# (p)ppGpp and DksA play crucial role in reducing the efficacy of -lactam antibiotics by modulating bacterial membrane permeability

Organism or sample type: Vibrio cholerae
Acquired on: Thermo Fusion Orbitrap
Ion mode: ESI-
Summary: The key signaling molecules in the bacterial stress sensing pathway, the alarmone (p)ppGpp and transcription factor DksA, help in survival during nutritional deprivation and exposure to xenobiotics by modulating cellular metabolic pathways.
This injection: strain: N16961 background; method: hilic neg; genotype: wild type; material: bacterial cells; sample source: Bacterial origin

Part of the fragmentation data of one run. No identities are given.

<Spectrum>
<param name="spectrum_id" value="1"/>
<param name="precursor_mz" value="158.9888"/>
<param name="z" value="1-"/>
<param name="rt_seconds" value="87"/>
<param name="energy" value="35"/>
<mz_values>59.0135 116.9281 61.0176 99.9252 60.0167</mz_values>
<intensity_values>100.0 12.9 5.3 4.9 4.0</intensity_values>
</Spectrum>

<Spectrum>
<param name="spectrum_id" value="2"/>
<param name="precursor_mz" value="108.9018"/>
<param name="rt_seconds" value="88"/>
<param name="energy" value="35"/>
<mz_values>85.7728 79.5091 68.5066 69.0539 73.9073 91.2788 69.4146</mz_values>
<intensity_values>100.0 97.4 95.9 93.1 90.8 87.7 82.4</intensity_values>
</Spectrum>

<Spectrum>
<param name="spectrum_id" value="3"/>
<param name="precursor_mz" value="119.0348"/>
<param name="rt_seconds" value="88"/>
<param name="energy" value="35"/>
<mz_values>59.0135</mz_values>
<intensity_values>100.0</intensity_values>
</Spectrum>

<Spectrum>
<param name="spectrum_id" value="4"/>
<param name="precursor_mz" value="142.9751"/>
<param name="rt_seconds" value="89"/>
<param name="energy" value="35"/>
<mz_values>59.0135</mz_values>
<intensity_values>100.0</intensity_values>
</Spectrum>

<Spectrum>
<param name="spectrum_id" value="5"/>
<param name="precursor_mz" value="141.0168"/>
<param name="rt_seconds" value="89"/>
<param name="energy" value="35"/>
<mz_values>59.0135</mz_values>
<intensity_values>100.0</intensity_values>
</Spectrum>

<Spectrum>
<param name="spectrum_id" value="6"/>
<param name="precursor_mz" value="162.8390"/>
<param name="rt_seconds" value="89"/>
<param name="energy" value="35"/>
<mz_values>162.8388 87.0080 136.3577 51.7009 154.2289 64.3728</mz_values>
<intensity_values>100.0 22.0 16.7 15.8 15.8 14.7</intensity_values>
</Spectrum>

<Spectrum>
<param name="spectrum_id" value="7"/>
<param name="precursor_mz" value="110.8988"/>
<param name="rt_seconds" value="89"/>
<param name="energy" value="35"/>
<mz_values>66.0191 91.0076 66.0949 74.0589 87.0109</mz_values>
<intensity_values>100.0 90.8 88.7 88.0 82.0</intensity_values>
</Spectrum>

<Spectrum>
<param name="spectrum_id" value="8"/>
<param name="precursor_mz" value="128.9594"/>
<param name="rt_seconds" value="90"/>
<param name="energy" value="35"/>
<mz_values>106.1035 55.9721 126.8284</mz_values>
<intensity_values>100.0 97.0 90.7</intensity_values>
</Spectrum>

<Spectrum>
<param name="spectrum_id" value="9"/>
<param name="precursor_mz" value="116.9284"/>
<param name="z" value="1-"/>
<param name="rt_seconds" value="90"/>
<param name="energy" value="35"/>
<mz_values>99.9254 116.9281 59.0134 71.0497</mz_values>
<intensity_values>100.0 71.8 5.7 5.1</intensity_values>
</Spectrum>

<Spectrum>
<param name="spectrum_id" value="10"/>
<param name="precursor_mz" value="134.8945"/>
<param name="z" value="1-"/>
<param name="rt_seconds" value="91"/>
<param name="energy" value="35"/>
<mz_values>134.8941 99.9255 59.0134 102.1075 56.9080 116.9434 56.0347</mz_values>
<intensity_values>100.0 49.0 8.9 5.0 4.7 4.6 4.4</intensity_values>
</Spectrum>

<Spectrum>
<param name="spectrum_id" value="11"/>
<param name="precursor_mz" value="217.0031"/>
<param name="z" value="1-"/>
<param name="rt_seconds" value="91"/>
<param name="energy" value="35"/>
<mz_values>59.0135 174.9918 124.9070 50.0382</mz_values>
<intensity_values>100.0 24.7 5.4 4.9</intensity_values>
</Spectrum>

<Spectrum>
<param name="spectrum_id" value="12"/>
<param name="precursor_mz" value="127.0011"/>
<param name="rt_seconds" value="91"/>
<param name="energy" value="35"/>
<mz_values>83.0499 59.0135 90.4647 51.0091 124.1756 112.3381 56.2296</mz_values>
<intensity_values>100.0 96.2 6.9 6.6 6.1 5.7 5.7</intensity_values>
</Spectrum>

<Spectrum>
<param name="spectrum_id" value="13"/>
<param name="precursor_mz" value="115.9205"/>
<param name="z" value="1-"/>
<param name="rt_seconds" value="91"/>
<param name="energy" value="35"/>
<mz_values>59.0133 99.9252 115.9204 97.9308 53.9784 69.0893</mz_values>
<intensity_values>100.0 76.3 41.1 34.5 24.6 23.8</intensity_values>
</Spectrum>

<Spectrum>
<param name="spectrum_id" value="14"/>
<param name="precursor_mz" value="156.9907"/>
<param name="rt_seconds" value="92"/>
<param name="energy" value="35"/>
<mz_values>59.0135</mz_values>
<intensity_values>100.0</intensity_values>
</Spectrum>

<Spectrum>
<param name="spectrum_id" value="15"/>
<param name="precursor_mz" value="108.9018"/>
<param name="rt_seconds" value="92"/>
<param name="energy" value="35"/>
<mz_values>53.1960 51.1186 51.0827 87.3043 88.5942 66.6817 55.5891 53.0901</mz_values>
<intensity_values>100.0 88.7 84.5 79.4 79.2 78.7 77.1 71.7</intensity_values>
</Spectrum>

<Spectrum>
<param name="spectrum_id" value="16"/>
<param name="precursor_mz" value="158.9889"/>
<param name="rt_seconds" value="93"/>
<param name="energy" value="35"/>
<mz_values>59.0135 116.9281 99.9252 60.0167 114.9487 61.0177</mz_values>
<intensity_values>100.0 14.1 5.9 2.9 2.8 2.7</intensity_values>
</Spectrum>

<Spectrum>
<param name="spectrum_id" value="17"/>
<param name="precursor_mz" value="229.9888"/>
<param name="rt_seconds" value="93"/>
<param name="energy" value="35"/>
<mz_values>83.9303 155.9879 185.9991 178.2156 133.9597</mz_values>
<intensity_values>100.0 75.1 47.0 33.8 30.6</intensity_values>
</Spectrum>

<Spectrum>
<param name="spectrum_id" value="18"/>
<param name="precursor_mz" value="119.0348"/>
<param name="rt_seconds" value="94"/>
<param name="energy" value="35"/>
<mz_values>59.0135</mz_values>
<intensity_values>100.0</intensity_values>
</Spectrum>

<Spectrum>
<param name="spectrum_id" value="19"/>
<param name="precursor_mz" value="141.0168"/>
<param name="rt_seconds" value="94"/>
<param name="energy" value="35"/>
<mz_values>59.0135</mz_values>
<intensity_values>100.0</intensity_values>
</Spectrum>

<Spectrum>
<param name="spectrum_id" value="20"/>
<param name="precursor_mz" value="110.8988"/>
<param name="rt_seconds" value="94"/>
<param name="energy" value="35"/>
<mz_values>69.2247 88.4787 93.2479 105.8442 88.4896 75.4899 95.5559 88.4932 55.2646 70.0714</mz_values>
<intensity_values>100.0 94.0 92.5 91.5 91.2 90.8 90.2 90.0 87.5 86.9</intensity_values>
</Spectrum>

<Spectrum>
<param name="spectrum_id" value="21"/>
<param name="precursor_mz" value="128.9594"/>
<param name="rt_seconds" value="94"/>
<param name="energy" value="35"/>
<mz_values>78.7557 92.1358 66.4334 81.1534 118.7993</mz_values>
<intensity_values>100.0 88.9 87.8 85.5 81.4</intensity_values>
</Spectrum>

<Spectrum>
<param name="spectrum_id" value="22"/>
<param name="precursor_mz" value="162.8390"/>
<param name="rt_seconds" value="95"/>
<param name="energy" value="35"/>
<mz_values>162.8385 102.3043 147.3483 70.7574 53.4617 154.7098 60.2538 78.1323 60.4370 60.4254</mz_values>
<intensity_values>100.0 29.5 29.0 27.0 26.2 25.7 25.6 25.3 25.2 25.0</intensity_values>
</Spectrum>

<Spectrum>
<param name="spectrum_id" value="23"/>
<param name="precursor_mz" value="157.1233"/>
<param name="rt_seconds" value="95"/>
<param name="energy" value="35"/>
<mz_values>59.0135</mz_values>
<intensity_values>100.0</intensity_values>
</Spectrum>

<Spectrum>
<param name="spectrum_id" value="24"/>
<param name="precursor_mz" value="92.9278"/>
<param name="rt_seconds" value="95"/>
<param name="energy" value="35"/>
<mz_values>65.0140 65.9981 59.0134 89.1219 68.0255</mz_values>
<intensity_values>100.0 50.9 45.4 37.9 35.8</intensity_values>
</Spectrum>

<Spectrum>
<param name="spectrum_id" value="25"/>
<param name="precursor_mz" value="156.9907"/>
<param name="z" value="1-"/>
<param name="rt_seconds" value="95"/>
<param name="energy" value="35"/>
<mz_values>59.0135</mz_values>
<intensity_values>100.0</intensity_values>
</Spectrum>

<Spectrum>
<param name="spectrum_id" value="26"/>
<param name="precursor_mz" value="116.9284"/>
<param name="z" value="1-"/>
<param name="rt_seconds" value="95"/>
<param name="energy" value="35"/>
<mz_values>99.9254 116.9281 59.0134 71.0497</mz_values>
<intensity_values>100.0 68.5 5.2 2.4</intensity_values>
</Spectrum>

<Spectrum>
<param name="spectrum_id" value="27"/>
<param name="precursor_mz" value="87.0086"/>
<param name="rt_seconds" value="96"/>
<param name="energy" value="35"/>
<mz_values>87.0082 55.3026 84.1366 68.8990 74.7091 57.6580 79.6740</mz_values>
<intensity_values>100.0 23.8 23.6 23.4 22.5 21.4 21.2</intensity_values>
</Spectrum>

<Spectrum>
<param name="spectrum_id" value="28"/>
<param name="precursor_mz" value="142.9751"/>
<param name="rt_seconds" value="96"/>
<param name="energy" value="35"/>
<mz_values>59.0135</mz_values>
<intensity_values>100.0</intensity_values>
</Spectrum>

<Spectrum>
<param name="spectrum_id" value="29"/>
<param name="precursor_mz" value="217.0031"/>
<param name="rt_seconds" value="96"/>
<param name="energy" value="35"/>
<mz_values>59.0135 174.9922 116.9281 172.9805</mz_values>
<intensity_values>100.0 31.5 18.2 10.6</intensity_values>
</Spectrum>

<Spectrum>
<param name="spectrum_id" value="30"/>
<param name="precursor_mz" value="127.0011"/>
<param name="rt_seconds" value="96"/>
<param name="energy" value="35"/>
<mz_values>59.0135 83.0498 111.4514 111.4286 118.8736 56.4814 65.7254</mz_values>
<intensity_values>100.0 75.7 9.9 9.5 9.4 9.2 9.0</intensity_values>
</Spectrum>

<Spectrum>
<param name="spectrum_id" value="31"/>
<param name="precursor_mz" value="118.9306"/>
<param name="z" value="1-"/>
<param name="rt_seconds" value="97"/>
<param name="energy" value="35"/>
<mz_values>59.0135</mz_values>
<intensity_values>100.0</intensity_values>
</Spectrum>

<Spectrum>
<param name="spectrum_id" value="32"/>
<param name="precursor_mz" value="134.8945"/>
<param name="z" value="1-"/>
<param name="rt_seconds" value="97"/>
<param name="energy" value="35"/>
<mz_values>134.8942 99.9254 107.0498 59.0134</mz_values>
<intensity_values>100.0 40.7 1.2 1.1</intensity_values>
</Spectrum>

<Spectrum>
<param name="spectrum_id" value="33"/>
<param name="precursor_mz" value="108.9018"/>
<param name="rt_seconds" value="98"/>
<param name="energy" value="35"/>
<mz_values>108.9015 93.3228 96.7791 72.3837 81.9487 98.0664</mz_values>
<intensity_values>100.0 61.4 60.1 59.5 57.4 55.6</intensity_values>
</Spectrum>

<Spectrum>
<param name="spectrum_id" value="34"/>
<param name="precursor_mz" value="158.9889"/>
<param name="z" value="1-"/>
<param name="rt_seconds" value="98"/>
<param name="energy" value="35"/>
<mz_values>59.0135 116.9281 61.0176 99.9253 60.0167 114.9487</mz_values>
<intensity_values>100.0 10.1 4.9 3.6 3.0 2.2</intensity_values>
</Spectrum>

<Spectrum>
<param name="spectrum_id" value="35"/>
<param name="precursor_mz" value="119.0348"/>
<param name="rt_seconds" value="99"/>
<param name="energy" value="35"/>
<mz_values>59.0135</mz_values>
<intensity_values>100.0</intensity_values>
</Spectrum>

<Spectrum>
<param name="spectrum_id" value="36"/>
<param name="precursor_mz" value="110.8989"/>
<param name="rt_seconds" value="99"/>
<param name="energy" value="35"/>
<mz_values>110.8987 65.4008 58.3242 69.2796</mz_values>
<intensity_values>100.0 49.1 44.0 42.1</intensity_values>
</Spectrum>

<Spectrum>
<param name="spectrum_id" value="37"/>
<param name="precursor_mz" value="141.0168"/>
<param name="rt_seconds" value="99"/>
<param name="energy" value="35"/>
<mz_values>59.0135</mz_values>
<intensity_values>100.0</intensity_values>
</Spectrum>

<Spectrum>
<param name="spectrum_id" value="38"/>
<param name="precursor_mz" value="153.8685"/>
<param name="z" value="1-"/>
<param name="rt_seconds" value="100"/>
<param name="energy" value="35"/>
<mz_values>153.8681 96.7859 91.8820 117.5986 75.7329 62.3302 72.4766</mz_values>
<intensity_values>100.0 20.2 19.0 18.9 17.9 17.3 16.3</intensity_values>
</Spectrum>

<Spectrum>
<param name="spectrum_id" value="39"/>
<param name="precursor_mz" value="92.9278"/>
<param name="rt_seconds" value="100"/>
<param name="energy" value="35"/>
<mz_values>92.9274 65.0141 59.0134 61.9045</mz_values>
<intensity_values>100.0 59.5 33.3 23.0</intensity_values>
</Spectrum>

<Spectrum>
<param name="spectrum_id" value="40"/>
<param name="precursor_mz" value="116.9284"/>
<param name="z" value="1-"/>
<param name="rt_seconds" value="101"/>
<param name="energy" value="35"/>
<mz_values>99.9254 116.9281 59.0134 82.9154</mz_values>
<intensity_values>100.0 64.4 7.6 2.2</intensity_values>
</Spectrum>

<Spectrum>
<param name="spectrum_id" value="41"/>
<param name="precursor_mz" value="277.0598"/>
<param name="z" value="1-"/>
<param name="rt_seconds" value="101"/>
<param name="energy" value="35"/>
<mz_values>108.9013 236.2659 54.0519 176.9339 97.0486 93.8594 85.1026</mz_values>
<intensity_values>100.0 38.9 36.0 33.4 33.0 32.8 29.9</intensity_values>
</Spectrum>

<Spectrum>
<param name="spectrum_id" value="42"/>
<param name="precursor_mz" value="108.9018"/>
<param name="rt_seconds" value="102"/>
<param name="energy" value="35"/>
<mz_values>108.9016 68.3187 82.4125 61.2269 61.1128 75.8349 74.7709 87.4244 68.3167 78.7201</mz_values>
<intensity_values>100.0 18.0 16.0 15.4 15.0 15.0 14.9 14.7 14.3 14.3</intensity_values>
</Spectrum>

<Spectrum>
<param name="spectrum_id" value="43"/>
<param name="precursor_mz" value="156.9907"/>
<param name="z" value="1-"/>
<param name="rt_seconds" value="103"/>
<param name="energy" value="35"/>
<mz_values>59.0135</mz_values>
<intensity_values>100.0</intensity_values>
</Spectrum>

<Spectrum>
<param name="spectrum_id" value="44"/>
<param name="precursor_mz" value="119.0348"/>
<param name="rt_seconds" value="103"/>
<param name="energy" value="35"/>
<mz_values>59.0135</mz_values>
<intensity_values>100.0</intensity_values>
</Spectrum>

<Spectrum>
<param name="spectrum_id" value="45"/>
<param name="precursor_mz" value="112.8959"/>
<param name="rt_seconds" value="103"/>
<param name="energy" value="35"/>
<mz_values>68.9954 103.9785 68.0556 57.8903</mz_values>
<intensity_values>100.0 81.1 74.4 69.5</intensity_values>
</Spectrum>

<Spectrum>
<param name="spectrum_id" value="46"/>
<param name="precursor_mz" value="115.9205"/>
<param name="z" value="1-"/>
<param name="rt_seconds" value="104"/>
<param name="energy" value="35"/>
<mz_values>59.0133 99.9251 115.9203 113.8972 114.0430 54.9666</mz_values>
<intensity_values>100.0 62.9 40.2 22.1 21.4 20.3</intensity_values>
</Spectrum>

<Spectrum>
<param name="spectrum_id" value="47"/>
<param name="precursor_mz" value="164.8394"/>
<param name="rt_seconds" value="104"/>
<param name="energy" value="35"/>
<mz_values>164.8374 121.0289 88.1021 109.9059 107.8450 76.0840</mz_values>
<intensity_values>100.0 26.0 22.9 21.9 21.6 20.9</intensity_values>
</Spectrum>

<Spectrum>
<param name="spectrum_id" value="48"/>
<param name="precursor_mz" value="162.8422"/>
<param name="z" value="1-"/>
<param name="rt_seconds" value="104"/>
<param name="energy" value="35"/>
<mz_values>162.8385 153.6701 93.3704 93.6736 66.3781 57.0181 64.4954 160.3738 149.7487 150.3174</mz_values>
<intensity_values>100.0 9.1 8.9 8.4 8.4 8.1 8.1 8.1 8.1 7.5</intensity_values>
</Spectrum>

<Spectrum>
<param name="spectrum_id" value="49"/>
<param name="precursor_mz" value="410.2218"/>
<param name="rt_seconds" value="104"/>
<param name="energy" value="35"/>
<mz_values>110.8984 108.9014 149.9992 360.8342 356.9081 134.9390 149.9861 340.9756 149.9793 100.1290</mz_values>
<intensity_values>100.0 41.1 30.0 29.0 29.0 28.7 26.8 25.1 24.7 22.3</intensity_values>
</Spectrum>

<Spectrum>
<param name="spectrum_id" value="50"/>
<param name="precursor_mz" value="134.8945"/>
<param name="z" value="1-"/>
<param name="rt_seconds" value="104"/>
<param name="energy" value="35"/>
<mz_values>134.8942 99.9254 59.0134</mz_values>
<intensity_values>100.0 43.2 1.5</intensity_values>
</Spectrum>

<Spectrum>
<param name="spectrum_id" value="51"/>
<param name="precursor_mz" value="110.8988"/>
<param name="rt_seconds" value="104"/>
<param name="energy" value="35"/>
<mz_values>110.8987 67.0184 94.5870 62.4320 53.3086 62.6337</mz_values>
<intensity_values>100.0 21.3 19.4 18.4 18.3 17.0</intensity_values>
</Spectrum>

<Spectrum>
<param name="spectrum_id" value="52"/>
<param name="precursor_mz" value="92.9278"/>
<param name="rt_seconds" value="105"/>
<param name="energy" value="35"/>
<mz_values>92.9275 59.0134 88.3609 60.7128 88.3061 54.2251</mz_values>
<intensity_values>100.0 45.4 37.9 36.0 31.1 28.0</intensity_values>
</Spectrum>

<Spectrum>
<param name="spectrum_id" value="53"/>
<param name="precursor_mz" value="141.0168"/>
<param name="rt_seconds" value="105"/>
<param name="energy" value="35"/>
<mz_values>59.0135 70.9457 56.9989 52.0632</mz_values>
<intensity_values>100.0 3.5 2.4 2.1</intensity_values>
</Spectrum>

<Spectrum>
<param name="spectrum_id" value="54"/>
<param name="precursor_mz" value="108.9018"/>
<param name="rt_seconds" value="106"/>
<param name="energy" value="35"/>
<mz_values>108.9016 59.1728 52.4751 85.8367</mz_values>
<intensity_values>100.0 15.8 15.3 14.0</intensity_values>
</Spectrum>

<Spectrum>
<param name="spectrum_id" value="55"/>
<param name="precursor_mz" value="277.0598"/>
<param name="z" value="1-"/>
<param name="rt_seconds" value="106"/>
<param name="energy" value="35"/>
<mz_values>270.8629 123.2224 136.1911 74.3526 57.7820 127.2618 89.1567 116.1732 81.3917 239.8767</mz_values>
<intensity_values>100.0 87.5 87.4 87.3 86.6 85.1 83.8 80.2 79.5 78.7</intensity_values>
</Spectrum>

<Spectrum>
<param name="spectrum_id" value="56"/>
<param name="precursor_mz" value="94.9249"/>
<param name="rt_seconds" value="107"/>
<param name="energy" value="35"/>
<mz_values>79.9568 94.9246 56.9731 58.9714</mz_values>
<intensity_values>100.0 91.7 36.8 35.4</intensity_values>
</Spectrum>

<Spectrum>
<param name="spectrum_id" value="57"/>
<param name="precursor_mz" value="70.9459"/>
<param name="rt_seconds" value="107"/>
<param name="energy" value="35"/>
<mz_values>69.1201 62.5336 52.4984</mz_values>
<intensity_values>100.0 97.5 88.2</intensity_values>
</Spectrum>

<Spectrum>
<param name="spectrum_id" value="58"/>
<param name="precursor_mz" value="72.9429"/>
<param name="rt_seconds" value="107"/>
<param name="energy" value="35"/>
<mz_values>70.9587 55.4317</mz_values>
<intensity_values>100.0 84.1</intensity_values>
</Spectrum>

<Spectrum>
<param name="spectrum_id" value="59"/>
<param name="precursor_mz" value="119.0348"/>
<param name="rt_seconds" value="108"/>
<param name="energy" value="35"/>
<mz_values>59.0135</mz_values>
<intensity_values>100.0</intensity_values>
</Spectrum>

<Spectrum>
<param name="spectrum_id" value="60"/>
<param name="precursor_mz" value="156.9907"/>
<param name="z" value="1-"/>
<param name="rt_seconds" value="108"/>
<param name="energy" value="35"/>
<mz_values>59.0135 69.0341</mz_values>
<intensity_values>100.0 3.3</intensity_values>
</Spectrum>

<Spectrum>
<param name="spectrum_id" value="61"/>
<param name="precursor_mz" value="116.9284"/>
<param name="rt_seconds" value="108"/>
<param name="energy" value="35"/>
<mz_values>99.9254 116.9282 59.0134 55.9307 113.1347 64.9510</mz_values>
<intensity_values>100.0 69.1 15.6 5.5 4.9 4.3</intensity_values>
</Spectrum>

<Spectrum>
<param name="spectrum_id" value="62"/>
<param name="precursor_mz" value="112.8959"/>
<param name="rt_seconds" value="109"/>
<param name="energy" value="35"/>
<mz_values>68.9953 69.0342 61.9826 71.9313 76.0114 53.0751 50.0312</mz_values>
<intensity_values>100.0 63.9 62.6 60.4 60.0 59.0 55.9</intensity_values>
</Spectrum>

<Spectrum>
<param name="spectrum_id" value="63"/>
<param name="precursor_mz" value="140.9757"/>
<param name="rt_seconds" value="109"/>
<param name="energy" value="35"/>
<mz_values>59.0135 70.9456 68.0919 114.9476 64.9265</mz_values>
<intensity_values>100.0 6.8 3.6 3.1 3.1</intensity_values>
</Spectrum>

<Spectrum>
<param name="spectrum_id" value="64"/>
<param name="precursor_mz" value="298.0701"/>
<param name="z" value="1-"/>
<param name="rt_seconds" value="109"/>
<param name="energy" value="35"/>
<mz_values>100.0399 82.8692 221.1533 192.9465 209.9100 256.1911 89.9403 72.9040 87.1059</mz_values>
<intensity_values>100.0 97.5 93.4 93.1 91.3 88.5 80.8 80.1 78.7</intensity_values>
</Spectrum>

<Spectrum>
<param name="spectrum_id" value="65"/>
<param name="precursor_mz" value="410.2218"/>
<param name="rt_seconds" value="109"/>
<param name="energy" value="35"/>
<mz_values>142.9722 87.9721 108.9013 125.9456 70.9455 89.9694 110.8983 72.9427 228.9550 374.2417</mz_values>
<intensity_values>100.0 70.3 65.1 61.8 61.2 60.1 52.9 50.3 37.5 34.9</intensity_values>
</Spectrum>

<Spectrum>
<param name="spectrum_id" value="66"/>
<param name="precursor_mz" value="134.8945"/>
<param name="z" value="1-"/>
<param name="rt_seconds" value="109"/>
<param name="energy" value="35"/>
<mz_values>134.8942 99.9254 59.0135 107.0497</mz_values>
<intensity_values>100.0 36.2 1.5 1.4</intensity_values>
</Spectrum>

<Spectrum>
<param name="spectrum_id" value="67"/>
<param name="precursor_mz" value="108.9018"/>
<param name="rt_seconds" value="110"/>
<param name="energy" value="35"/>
<mz_values>108.9015 95.1520 74.6501 63.2460</mz_values>
<intensity_values>100.0 15.4 14.3 14.1</intensity_values>
</Spectrum>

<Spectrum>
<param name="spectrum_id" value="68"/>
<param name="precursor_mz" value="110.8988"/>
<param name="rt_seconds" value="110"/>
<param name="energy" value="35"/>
<mz_values>110.8985 68.0137 67.0184</mz_values>
<intensity_values>100.0 18.5 17.5</intensity_values>
</Spectrum>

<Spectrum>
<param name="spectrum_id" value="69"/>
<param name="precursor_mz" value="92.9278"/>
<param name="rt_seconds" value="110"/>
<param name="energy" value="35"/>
<mz_values>92.9275 59.0134 72.6580 69.1990 51.8685 54.0939 63.1908 65.9576 53.5262 60.4242</mz_values>
<intensity_values>100.0 56.7 38.7 38.2 37.9 37.8 34.0 32.3 32.0 30.1</intensity_values>
</Spectrum>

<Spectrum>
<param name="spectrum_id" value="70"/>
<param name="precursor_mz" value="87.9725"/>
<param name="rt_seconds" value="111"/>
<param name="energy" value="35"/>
<mz_values>60.3864 63.8524 59.4450 71.0982 53.9093</mz_values>
<intensity_values>100.0 88.7 83.8 79.2 74.6</intensity_values>
</Spectrum>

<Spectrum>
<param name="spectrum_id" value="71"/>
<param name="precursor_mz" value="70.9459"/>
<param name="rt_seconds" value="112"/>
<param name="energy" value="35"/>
<mz_values>60.6238 51.2482 58.5664 61.0480 52.6146</mz_values>
<intensity_values>100.0 98.3 96.6 92.9 90.9</intensity_values>
</Spectrum>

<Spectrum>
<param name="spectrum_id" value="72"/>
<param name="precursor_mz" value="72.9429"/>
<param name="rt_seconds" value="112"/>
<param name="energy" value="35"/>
<mz_values>60.2988 54.8959 59.1641</mz_values>
<intensity_values>100.0 78.8 76.9</intensity_values>
</Spectrum>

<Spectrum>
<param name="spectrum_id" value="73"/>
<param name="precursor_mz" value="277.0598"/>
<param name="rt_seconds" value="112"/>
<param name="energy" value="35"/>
<mz_values>71.9400 160.1931 76.0366 146.0322</mz_values>
<intensity_values>100.0 87.4 84.6 84.5</intensity_values>
</Spectrum>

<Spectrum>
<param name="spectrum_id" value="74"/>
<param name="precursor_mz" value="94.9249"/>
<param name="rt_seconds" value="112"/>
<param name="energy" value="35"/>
<mz_values>79.9569 94.9245 59.0135</mz_values>
<intensity_values>100.0 51.9 50.2</intensity_values>
</Spectrum>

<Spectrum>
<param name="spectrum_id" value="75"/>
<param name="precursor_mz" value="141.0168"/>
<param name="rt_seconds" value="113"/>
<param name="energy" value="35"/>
<mz_values>59.0135 70.9455 104.9286 53.0656</mz_values>
<intensity_values>100.0 10.6 4.4 4.4</intensity_values>
</Spectrum>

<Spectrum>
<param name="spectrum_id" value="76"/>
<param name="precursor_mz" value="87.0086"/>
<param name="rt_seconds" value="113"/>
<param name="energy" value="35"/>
<mz_values>77.2985 84.8660 51.0879 69.0464 65.6502 65.3438 51.1464</mz_values>
<intensity_values>100.0 92.7 79.8 79.1 77.6 77.2 71.5</intensity_values>
</Spectrum>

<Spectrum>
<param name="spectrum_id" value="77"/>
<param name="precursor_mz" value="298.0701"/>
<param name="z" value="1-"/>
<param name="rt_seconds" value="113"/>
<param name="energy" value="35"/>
<mz_values>106.1182 135.9360 51.0256 230.2861 181.7807</mz_values>
<intensity_values>100.0 87.5 85.8 85.7 80.0</intensity_values>
</Spectrum>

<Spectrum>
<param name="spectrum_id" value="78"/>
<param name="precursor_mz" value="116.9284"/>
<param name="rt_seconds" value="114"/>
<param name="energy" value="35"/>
<mz_values>99.9254 116.9282 59.0134 73.0291 79.9933</mz_values>
<intensity_values>100.0 76.6 23.2 9.0 6.7</intensity_values>
</Spectrum>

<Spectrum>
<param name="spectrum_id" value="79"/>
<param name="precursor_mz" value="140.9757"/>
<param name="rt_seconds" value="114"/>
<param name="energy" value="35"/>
<mz_values>59.0135 70.9455 53.9734 83.8761</mz_values>
<intensity_values>100.0 15.8 4.8 4.4</intensity_values>
</Spectrum>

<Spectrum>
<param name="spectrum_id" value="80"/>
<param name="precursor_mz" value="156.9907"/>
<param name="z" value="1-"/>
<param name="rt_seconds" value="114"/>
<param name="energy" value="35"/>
<mz_values>59.0135 69.0341</mz_values>
<intensity_values>100.0 5.1</intensity_values>
</Spectrum>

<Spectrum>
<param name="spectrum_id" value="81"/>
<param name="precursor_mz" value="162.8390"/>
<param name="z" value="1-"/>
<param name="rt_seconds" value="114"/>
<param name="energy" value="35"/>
<mz_values>162.8383 80.2779 57.0003 60.3999 69.1011 98.5639 67.2507 50.6085</mz_values>
<intensity_values>100.0 14.4 14.3 12.3 12.0 11.9 11.5 11.3</intensity_values>
</Spectrum>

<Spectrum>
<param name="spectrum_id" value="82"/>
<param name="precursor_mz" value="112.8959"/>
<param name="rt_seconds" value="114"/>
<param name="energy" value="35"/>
<mz_values>68.9952 78.7341 80.9171 70.4337 98.4961 65.9979 65.1143</mz_values>
<intensity_values>100.0 33.4 28.8 26.9 24.6 24.6 24.3</intensity_values>
</Spectrum>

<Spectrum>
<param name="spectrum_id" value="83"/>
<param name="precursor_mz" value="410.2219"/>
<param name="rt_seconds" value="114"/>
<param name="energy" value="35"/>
<mz_values>70.9458 87.9720 72.9426 89.9691 142.9722 140.9753 123.9486 125.9457 195.9748 127.9430</mz_values>
<intensity_values>100.0 73.9 72.4 70.4 69.2 63.1 58.8 39.8 23.3 23.2</intensity_values>
</Spectrum>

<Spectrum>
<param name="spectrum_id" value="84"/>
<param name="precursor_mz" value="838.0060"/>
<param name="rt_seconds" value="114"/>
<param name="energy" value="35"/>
<mz_values>142.9722 140.9753 72.9426 87.9721 70.9456 195.9755 463.6547 125.9458 89.9691 481.9886</mz_values>
<intensity_values>100.0 81.8 74.9 67.5 64.5 62.2 60.4 54.6 52.0 50.4</intensity_values>
</Spectrum>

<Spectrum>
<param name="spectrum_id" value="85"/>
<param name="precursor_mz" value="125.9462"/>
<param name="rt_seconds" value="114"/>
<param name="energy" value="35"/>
<mz_values>68.9953 97.9294 58.0064 120.0369</mz_values>
<intensity_values>100.0 37.3 32.9 31.9</intensity_values>
</Spectrum>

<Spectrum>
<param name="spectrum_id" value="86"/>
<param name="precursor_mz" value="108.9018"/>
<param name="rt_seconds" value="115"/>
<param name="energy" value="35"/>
<mz_values>108.9015 54.5950 50.5120 52.6003 105.8757 105.6434 66.2660 58.5026 58.9845 59.6492</mz_values>
<intensity_values>100.0 16.3 15.3 15.2 15.2 14.9 14.8 13.5 13.3 13.0</intensity_values>
</Spectrum>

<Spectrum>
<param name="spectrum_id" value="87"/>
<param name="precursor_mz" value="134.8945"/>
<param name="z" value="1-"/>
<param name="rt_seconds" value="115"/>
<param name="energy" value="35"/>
<mz_values>134.8942 99.9254 59.0134 54.0816</mz_values>
<intensity_values>100.0 42.3 1.7 0.9</intensity_values>
</Spectrum>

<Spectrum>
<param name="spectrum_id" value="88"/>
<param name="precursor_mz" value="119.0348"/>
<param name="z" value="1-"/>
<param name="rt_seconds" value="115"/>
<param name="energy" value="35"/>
<mz_values>59.0135</mz_values>
<intensity_values>100.0</intensity_values>
</Spectrum>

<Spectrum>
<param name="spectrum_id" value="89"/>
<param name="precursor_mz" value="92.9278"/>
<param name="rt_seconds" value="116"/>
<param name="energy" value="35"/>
<mz_values>92.9275 59.0134 51.0056 63.9513</mz_values>
<intensity_values>100.0 33.3 31.6 30.0</intensity_values>
</Spectrum>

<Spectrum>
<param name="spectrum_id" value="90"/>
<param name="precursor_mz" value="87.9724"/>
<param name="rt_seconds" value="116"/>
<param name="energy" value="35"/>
<mz_values>72.4003 77.8392 52.7691 73.6775 53.7015</mz_values>
<intensity_values>100.0 78.3 71.6 67.8 65.9</intensity_values>
</Spectrum>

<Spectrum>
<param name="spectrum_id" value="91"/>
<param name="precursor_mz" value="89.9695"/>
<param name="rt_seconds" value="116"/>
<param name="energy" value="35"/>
<mz_values>51.3500 57.8393 62.5110 69.7809</mz_values>
<intensity_values>100.0 84.1 83.4 77.0</intensity_values>
</Spectrum>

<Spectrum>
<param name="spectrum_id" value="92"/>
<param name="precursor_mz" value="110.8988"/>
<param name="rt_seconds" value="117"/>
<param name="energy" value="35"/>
<mz_values>110.8986 64.1191 55.5137 65.5136 73.5707 88.9938 76.3235</mz_values>
<intensity_values>100.0 28.6 28.2 26.2 23.6 23.1 22.4</intensity_values>
</Spectrum>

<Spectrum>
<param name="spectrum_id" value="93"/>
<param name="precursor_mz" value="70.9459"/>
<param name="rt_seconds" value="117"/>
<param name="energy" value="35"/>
<mz_values>58.2364 60.6634 55.4850 69.0604 68.8054 65.4952 67.7288 56.7942 68.0721 62.8419</mz_values>
<intensity_values>100.0 89.6 84.4 82.2 80.5 79.3 76.4 75.0 74.3 73.6</intensity_values>
</Spectrum>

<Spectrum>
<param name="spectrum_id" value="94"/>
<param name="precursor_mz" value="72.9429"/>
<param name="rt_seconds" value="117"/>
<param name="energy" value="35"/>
<mz_values>68.8699 69.0655 55.6536</mz_values>
<intensity_values>100.0 90.9 81.6</intensity_values>
</Spectrum>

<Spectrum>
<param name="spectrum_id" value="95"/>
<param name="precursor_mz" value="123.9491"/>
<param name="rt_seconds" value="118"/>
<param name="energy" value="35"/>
<mz_values>112.6391 95.4989 104.9837 113.6367 52.6372</mz_values>
<intensity_values>100.0 93.3 92.1 82.8 82.4</intensity_values>
</Spectrum>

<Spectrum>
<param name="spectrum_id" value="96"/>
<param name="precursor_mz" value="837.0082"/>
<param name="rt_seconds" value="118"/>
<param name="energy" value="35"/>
<mz_values>140.9755 142.9726 70.9457 462.9903 87.9723 123.9487 72.9426 195.9756 460.9919 125.9459</mz_values>
<intensity_values>100.0 89.3 85.7 70.3 68.6 57.5 48.8 44.0 42.0 41.1</intensity_values>
</Spectrum>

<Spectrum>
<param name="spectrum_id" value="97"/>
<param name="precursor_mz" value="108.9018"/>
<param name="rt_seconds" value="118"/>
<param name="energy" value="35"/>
<mz_values>108.9016 59.6626 50.6554 72.6796 70.5706 84.8663 94.4956 56.2079</mz_values>
<intensity_values>100.0 23.4 17.9 17.4 16.8 16.6 16.2 15.0</intensity_values>
</Spectrum>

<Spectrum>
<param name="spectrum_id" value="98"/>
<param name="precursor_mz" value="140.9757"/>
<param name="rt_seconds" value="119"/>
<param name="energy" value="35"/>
<mz_values>59.0135 70.9458 123.1284 111.9312 77.0867 50.9073 133.9571 58.8963</mz_values>
<intensity_values>100.0 30.4 7.2 6.7 6.7 6.3 6.1 5.9</intensity_values>
</Spectrum>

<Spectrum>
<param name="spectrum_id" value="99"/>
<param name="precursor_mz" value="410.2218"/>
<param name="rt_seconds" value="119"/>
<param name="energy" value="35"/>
<mz_values>70.9458 140.9752 87.9721 142.9724 72.9427 125.9458 195.9755 374.2440 89.9692 123.9489</mz_values>
<intensity_values>100.0 75.9 74.2 73.6 67.6 63.1 51.3 49.9 48.5 45.4</intensity_values>
</Spectrum>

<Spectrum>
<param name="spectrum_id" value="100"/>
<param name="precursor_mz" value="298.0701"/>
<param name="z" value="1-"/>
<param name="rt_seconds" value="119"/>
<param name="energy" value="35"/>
<mz_values>183.0116 100.0398 86.0998 50.0061 73.0291</mz_values>
<intensity_values>100.0 61.8 59.8 54.1 51.4</intensity_values>
</Spectrum>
